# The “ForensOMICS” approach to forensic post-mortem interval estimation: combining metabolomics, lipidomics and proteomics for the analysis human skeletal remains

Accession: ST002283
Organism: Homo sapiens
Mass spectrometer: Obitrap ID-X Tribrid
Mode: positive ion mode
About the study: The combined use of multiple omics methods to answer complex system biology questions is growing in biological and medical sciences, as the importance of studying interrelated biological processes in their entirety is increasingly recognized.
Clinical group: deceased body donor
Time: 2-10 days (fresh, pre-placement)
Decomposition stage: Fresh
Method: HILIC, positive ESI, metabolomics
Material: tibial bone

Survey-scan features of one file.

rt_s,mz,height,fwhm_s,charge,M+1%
295,800.0566,2.1e5,8,-,-
295,880.1109,2.1e5,2,-,-
295,731.4565,2.1e5,10,-,-
295,279.1695,1.9e5,6,-,-
295,660.9842,1.9e5,2,-,-
295,555.3518,1.8e5,4,-,-
295,482.4040,1.8e5,8,-,-
295,567.0255,1.8e5,17,-,-
295,696.4359,1.7e5,8,-,-
295,905.6939,1.7e5,12,1,31
295,721.5047,1.7e5,11,-,-
295,173.4612,1.6e5,3,-,-
295,749.0361,1.6e5,6,-,-
295,477.3088,1.5e5,8,-,-
295,819.5085,1.5e5,2,-,-
295,621.8927,1.5e5,13,2,47
295,858.6000,1.5e5,4,-,-
295,775.9838,1.4e5,5,-,-
295,902.1239,1.4e5,2,-,-
295,539.3824,1.3e5,6,-,-
295,599.8797,1.3e5,9,-,-
295,616.9580,1.3e5,4,-,-
295,607.7621,1.2e5,2,-,-
295,493.9837,1.2e5,29,-,-
295,636.4440,1.1e5,5,-,-
295,538.3450,1.1e5,5,-,-
295,524.3725,1.1e5,4,-,-
295,469.3598,1.0e5,5,2,47
295,178.1432,9.9e4,5,-,-
295,524.4507,9.8e4,6,-,-
295,245.1852,9.8e4,13,-,-
295,666.4668,8.7e4,6,-,-
295,556.4403,8.4e4,6,-,-
295,128.0863,8.3e4,8,-,-
295,492.3764,8.0e4,6,-,-
295,284.2066,8.0e4,7,-,-
295,695.3015,7.8e4,6,-,-
295,644.4070,7.1e4,22,-,-
295,950.7231,7.1e4,5,-,-
295,760.4608,7.0e4,12,-,-
295,735.0204,6.6e4,10,-,-
295,167.0810,6.6e4,9,-,-
295,708.5097,6.5e4,14,-,-
295,540.4454,6.4e4,12,-,-
295,185.0914,7.2e4,7,-,-
296,228.0972,3.2e5,6,1,10
296,212.1023,2.4e5,7,-,-
296,245.1237,1.3e5,6,-,-
296,230.1128,1.3e5,5,-,-
296,241.1287,1.2e5,8,-,-
296,290.1814,6.4e4,5,-,-
296,252.0947,3.5e5,6,1,12
296,607.0934,2.4e5,2,3,90
296,592.4179,2.3e5,7,-,-
296,753.9709,2.1e5,7,-,-
296,577.3652,2.0e5,7,-,-
296,523.3343,1.9e5,7,-,-
296,643.9059,1.9e5,22,-,-
296,712.5062,1.8e5,30,-,-
296,136.0865,1.7e5,5,-,-
296,174.1232,1.4e5,4,-,-
296,200.1024,1.0e5,8,-,-
296,139.0861,9.2e4,7,-,-
296,213.0863,8.2e4,7,-,-
296,456.2444,8.2e4,5,-,-
296,640.7364,7.6e4,8,-,-
296,426.2341,7.6e4,6,-,-
296,313.1496,7.5e4,5,-,-
296,612.3336,6.7e4,4,-,-
297,187.1071,1.1e5,5,-,-
297,184.0632,2.6e5,6,-,-
298,131.0811,1.4e5,8,-,-
298,352.1585,1.0e5,6,-,-
298,144.0651,7.4e4,5,-,-
300,467.3000,1.2e5,2,-,-
300,844.0823,9.7e4,19,-,-
300,482.2600,8.9e4,8,-,-
300,732.4592,8.3e4,9,-,-
300,482.3232,8.2e4,8,-,-
300,180.0737,7.0e4,6,-,-
300,864.0362,6.5e4,8,-,-
300,408.1852,6.2e4,6,-,-
300,651.4542,8.3e4,10,3,64
301,206.0917,1.1e5,5,-,-
301,115.0861,8.3e4,8,-,-
302,342.2126,6.6e4,12,-,-
302,141.1017,1.1e5,7,-,-
303,285.1548,1.1e5,7,-,-
303,270.1440,2.9e5,8,-,-
303,297.1548,2.4e5,6,-,-
303,668.4804,2.4e5,15,-,-
303,427.2293,2.1e5,6,1,30
303,508.3243,1.9e5,5,-,-
303,319.1367,1.6e5,7,-,-
303,622.4388,1.5e5,3,-,-
303,292.1259,1.4e5,8,-,-
303,307.1372,1.2e5,8,-,-
303,355.2082,1.1e5,7,-,-
303,582.3700,1.1e5,6,-,-
303,328.1967,1.0e5,8,-,-
303,815.0750,8.7e4,6,-,-
303,924.1376,7.8e4,14,-,-
303,722.5078,7.8e4,16,-,-
303,152.0813,7.1e4,6,-,-
303,653.4121,6.4e4,77,-,-
303,902.6257,6.3e4,16,-,-
304,449.2113,1.5e5,5,-,-
304,110.0709,1.0e5,5,-,-
304,400.2183,9.1e4,8,-,-
305,478.1898,2.9e5,4,1,26
305,514.2259,2.8e5,5,1,21
305,456.2081,2.7e5,4,1,15
305,608.3835,2.2e5,59,-,-
305,814.5742,1.9e5,6,-,-
305,552.6852,1.7e5,2,-,-
305,622.1030,1.4e5,4,-,-
305,923.6353,1.2e5,7,-,-
305,533.3391,1.2e5,10,-,-
305,682.9970,1.2e5,4,-,-
305,475.2178,1.1e5,5,-,-
305,483.8772,1.1e5,8,-,-
305,479.3085,1.1e5,5,1,41
305,863.5336,9.2e4,4,-,-
305,422.2005,9.1e4,8,-,-
305,129.1018,8.2e4,12,-,-
305,283.1392,7.7e4,14,-,-
305,383.1922,7.3e4,6,-,-
307,138.0423,3.2e5,6,-,-
307,273.0834,1.1e5,4,-,-
307,175.0011,1.0e5,6,-,-
307,341.1812,1.0e5,14,-,-
307,258.9522,7.6e4,4,-,-
307,295.0653,4.0e5,5,-,-
307,173.4594,1.8e5,5,-,-
307,538.2970,6.7e4,8,-,-
309,137.0392,1.5e5,7,-,-
309,250.1039,1.1e5,6,-,-
309,181.0091,9.3e4,8,-,-
309,363.1632,6.8e4,8,-,-
309,136.0476,2.1e5,2,-,-
309,137.0504,1.3e5,9,-,-
309,267.1442,1.3e5,14,-,-
309,143.1174,1.2e5,14,-,-
310,114.0612,3.6e5,6,-,-
310,173.4589,1.1e5,2,-,-
311,115.0627,3.2e5,6,-,-
311,522.9997,2.0e5,21,-,-
311,660.9842,1.4e5,8,-,-
311,194.1169,1.1e5,34,-,-
311,600.4299,1.1e5,3,-,-
311,325.1496,1.1e5,12,-,-
311,611.0517,1.0e5,4,3,100
311,235.9726,8.4e4,5,-,-
311,887.6069,8.2e4,5,-,-
311,423.7763,7.2e4,6,-,-
311,815.0759,7.1e4,4,-,-
311,114.4098,6.8e4,5,-,-
311,789.6110,6.5e4,10,-,-
311,844.5839,6.5e4,8,-,-
312,533.3394,1.2e5,6,-,-
312,554.0577,1.0e5,7,-,-
312,254.1126,9.4e4,10,-,-
313,136.0476,4.1e5,5,-,-
313,271.1392,3.4e5,8,1,17
313,174.1231,3.3e5,5,-,-
313,777.5425,3.1e5,3,-,-
313,800.0577,2.1e5,3,-,-
313,555.3521,1.7e5,6,-,-
313,734.5202,1.6e5,6,2,50
313,596.3766,1.5e5,5,-,-
313,253.1286,1.4e5,7,-,-
313,775.9847,1.2e5,3,-,-
313,568.3985,1.1e5,3,-,-
313,506.3913,8.6e4,5,-,-
313,569.0679,8.1e4,4,-,-
313,568.4766,8.0e4,34,-,-
313,289.0460,7.3e4,3,-,-
313,666.1292,7.1e4,6,-,-
313,668.9815,6.8e4,3,-,-
313,424.3626,6.5e4,9,-,-
313,626.0615,6.4e4,3,-,-
313,354.1794,1.3e5,7,-,-
313,204.1224,7.4e4,5,-,-
314,151.1435,1.1e5,5,-,-
315,384.1986,1.2e5,6,-,-
315,112.0501,7.8e4,7,-,-
316,366.1746,7.2e4,5,-,-
317,289.0398,1.3e5,5,-,-
317,136.0501,9.2e4,7,-,-
317,184.1074,7.9e4,6,-,-
317,344.1922,7.1e4,8,-,-
318,139.0861,9.2e4,6,-,-
318,343.9929,7.2e4,7,-,-
318,204.1335,6.3e4,6,-,-
319,267.0578,1.4e5,5,-,-
320,236.0998,1.0e5,4,-,-
320,127.0861,7.6e4,12,-,-
320,601.9395,4.0e5,3,1,13
320,813.5707,4.0e5,5,2,82
320,535.3986,4.0e5,3,1,23
320,660.4830,3.6e5,3,-,-
320,835.5832,3.2e5,3,2,75
320,756.0304,3.1e5,3,-,-
320,564.3573,3.1e5,5,1,29
320,491.3729,2.8e5,3,1,9
320,904.6903,2.7e5,3,-,-
320,214.1179,2.7e5,5,-,-
320,860.6646,2.6e5,4,1,52
320,799.5548,2.4e5,3,-,-
320,778.0440,2.3e5,5,2,62
320,690.4932,2.3e5,3,-,-
320,772.6125,2.2e5,3,-,-
320,607.0927,2.0e5,2,-,-
320,621.3913,2.0e5,5,-,-
320,337.1472,1.9e5,6,-,-
320,534.0509,1.9e5,2,-,-
320,553.7234,1.9e5,2,-,-
320,709.4435,1.9e5,5,-,-
320,563.0670,1.9e5,5,1,22
320,731.4565,1.9e5,7,1,47
320,992.7424,1.9e5,4,1,63
320,592.7523,1.8e5,5,-,-
320,687.9321,1.8e5,3,-,-
320,483.3755,1.8e5,5,-,-
320,775.4824,1.8e5,3,1,35
320,879.6094,1.8e5,3,2,84
320,537.6750,1.8e5,5,3,98
320,665.9187,1.7e5,3,-,-
320,652.4098,1.6e5,4,-,-
320,596.5077,1.6e5,3,-,-
320,749.0358,1.5e5,3,-,-
320,684.5602,1.5e5,3,-,-
320,578.4125,1.5e5,3,-,-
320,949.7198,1.5e5,3,1,17
320,558.4151,1.4e5,8,-,-
320,438.3781,1.4e5,8,-,-
320,832.6332,1.4e5,3,-,-
320,753.9711,1.3e5,2,-,-
320,797.4955,1.3e5,5,2,99
320,521.3336,1.3e5,3,-,-
320,226.0790,1.2e5,6,-,-
320,508.6586,1.2e5,12,-,-
320,583.0740,1.2e5,4,-,-
320,599.8799,1.2e5,3,-,-
320,822.0702,1.2e5,7,-,-
320,197.0914,1.1e5,6,-,-
320,182.1281,1.1e5,6,-,-
320,552.4817,1.1e5,3,-,-
320,514.3889,1.1e5,3,-,-
320,524.3726,1.1e5,2,-,-
320,598.0839,1.1e5,3,-,-
320,567.3600,1.1e5,11,-,-
320,315.1653,1.1e5,8,-,-
320,390.1744,1.1e5,6,-,-
320,581.7010,1.0e5,9,-,-
320,568.7328,1.0e5,3,-,-
320,844.0824,1.0e5,3,-,-
320,467.2999,1.0e5,3,-,-
320,651.1192,9.8e4,3,-,-
320,625.7269,9.6e4,3,-,-
320,110.0596,9.4e4,5,-,-
320,721.5046,9.3e4,4,-,-
320,380.1925,9.3e4,4,-,-
320,511.3258,9.3e4,6,2,75
320,286.1864,9.2e4,6,-,-
320,744.5810,9.1e4,3,-,-
320,171.0758,9.1e4,7,-,-
320,866.0960,9.0e4,3,-,-
320,582.3693,8.7e4,3,-,-
320,397.1711,8.7e4,4,-,-
320,419.1530,8.6e4,5,-,-
320,512.4141,8.5e4,4,-,-
320,690.9945,8.5e4,5,-,-
320,445.2874,8.4e4,6,-,-
320,607.7621,8.0e4,3,-,-
320,700.3965,8.0e4,3,-,-
320,722.5075,7.9e4,5,-,-
320,251.1844,7.8e4,14,-,-
320,609.3851,7.7e4,4,-,-
320,368.1923,7.6e4,5,-,-
320,452.3937,7.6e4,3,-,-
320,612.7591,7.5e4,3,-,-
320,877.6628,7.4e4,4,-,-
320,464.2982,7.3e4,5,-,-
320,173.4597,6.6e4,3,-,-
320,494.3180,6.5e4,29,-,-
320,892.5386,6.4e4,25,-,-
320,128.0813,6.3e4,12,-,-
320,345.2307,6.3e4,5,-,-
320,339.1653,6.2e4,2,-,-
321,857.5963,1.6e5,5,2,130
321,920.6852,1.5e5,6,-,-
321,539.3823,1.2e5,3,-,-
321,964.7119,1.0e5,5,1,59
321,819.5092,9.8e4,7,2,122
321,740.4626,9.1e4,5,-,-
321,656.5291,8.4e4,5,1,55
321,555.8535,7.7e4,5,-,-
321,864.0364,7.6e4,5,-,-
321,593.0869,7.5e4,6,-,-
321,332.3302,7.4e4,3,-,-
321,815.0759,7.4e4,3,-,-
321,842.0229,7.4e4,3,-,-
322,298.1388,1.3e5,8,-,-
323,247.1433,1.5e5,5,-,-
323,121.0643,1.2e5,3,-,-
323,201.1340,8.7e4,5,-,-
323,427.2291,6.9e4,6,-,-
323,323.1317,6.3e4,7,-,-
325,226.1179,8.9e4,5,-,-
325,378.1767,7.3e4,4,-,-
327,173.4627,3.2e5,6,-,-
327,858.0988,1.8e5,4,-,-
327,313.1497,7.2e4,4,-,-
328,207.2060,3.5e5,3,-,-
328,538.0093,1.0e5,4,-,-
328,104.4081,3.0e5,4,-,-
328,103.8081,2.9e5,3,-,-
328,268.1032,2.6e5,7,-,-
328,104.4063,2.5e5,3,-,-
328,103.8064,1.9e5,6,-,-
329,665.4173,3.5e5,4,-,-
329,494.8107,3.4e5,10,-,-
329,594.4444,2.5e5,2,-,-
329,471.7949,1.9e5,10,-,-
329,448.2157,1.3e5,8,-,-
329,325.1490,1.2e5,3,-,-
329,343.1610,8.1e4,3,-,-
330,104.1196,2.5e5,8,-,-
330,426.2340,2.3e5,5,-,-
330,104.1210,1.9e5,4,-,-
330,342.1767,1.8e5,7,-,-
330,370.2940,1.1e5,2,-,-
330,364.1585,2.9e5,7,-,-
330,202.0770,1.9e5,6,-,-
330,500.3781,1.4e5,3,-,-
330,453.7843,1.3e5,7,-,-
330,479.3088,1.3e5,5,-,-
330,598.0836,1.2e5,3,-,-
330,299.1342,9.6e4,6,-,-
331,800.5583,1.5e5,7,-,-
331,506.3911,1.4e5,3,-,-
331,338.1427,1.4e5,4,-,-
332,146.0806,2.8e5,6,-,-
332,343.1604,9.9e4,2,-,-
333,325.1496,7.7e4,3,-,-
334,110.0708,2.4e5,3,-,-
334,367.1973,1.3e5,7,-,-
334,844.5845,7.4e4,3,-,-
334,690.9952,6.4e4,9,-,-
334,171.1235,8.3e4,7,-,-
334,182.0530,6.4e4,6,-,-
335,217.0812,9.6e4,7,-,-
335,126.0545,4.0e5,8,-,-
335,110.0708,3.9e5,3,-,-
335,226.1179,1.4e5,6,-,-
335,270.1076,1.2e5,6,-,-
335,832.6330,1.1e5,54,-,-
335,199.0707,8.3e4,9,-,-
335,297.1547,7.6e4,7,-,-
335,637.1130,6.7e4,16,-,-
336,309.1160,1.5e5,7,-,-
337,124.0752,7.8e4,6,-,-
338,214.1180,1.6e5,6,-,-
339,535.3986,4.1e5,56,2,56
339,660.4829,3.9e5,39,-,-
339,835.5837,3.6e5,10,2,73
339,799.5552,3.3e5,3,-,-
339,857.5963,3.2e5,3,-,-
339,326.3772,2.8e5,12,1,21
339,904.6901,2.7e5,16,1,57
339,194.1170,2.5e5,8,-,-
339,491.3729,2.5e5,26,2,57
339,304.2990,2.4e5,6,-,-
339,734.5192,2.4e5,3,-,-
339,948.7165,2.4e5,28,1,54
339,572.4304,2.2e5,24,-,-
339,602.4412,2.2e5,4,2,45
339,992.7427,2.2e5,15,1,60
339,327.2004,2.2e5,3,-,-
339,577.7423,2.1e5,29,3,100
339,690.4932,2.0e5,15,-,-
339,772.6123,2.0e5,11,-,-
339,283.1742,2.0e5,101,-,-
339,901.6226,1.8e5,2,2,62
339,482.4041,1.8e5,11,-,-
339,876.6592,1.7e5,11,1,35
339,879.6096,1.7e5,5,-,-
339,920.6851,1.6e5,3,-,-
339,822.0693,1.5e5,6,2,52
339,788.6072,1.5e5,6,1,29
339,568.3985,1.5e5,2,-,-
339,660.9842,1.4e5,8,-,-
339,238.0791,1.4e5,11,-,-
339,861.6677,1.3e5,3,1,40
339,640.5342,1.3e5,5,-,-
339,526.4299,1.2e5,40,1,37
339,607.7627,1.2e5,3,-,-
339,570.4560,1.2e5,9,-,-
339,817.6423,1.1e5,3,-,-
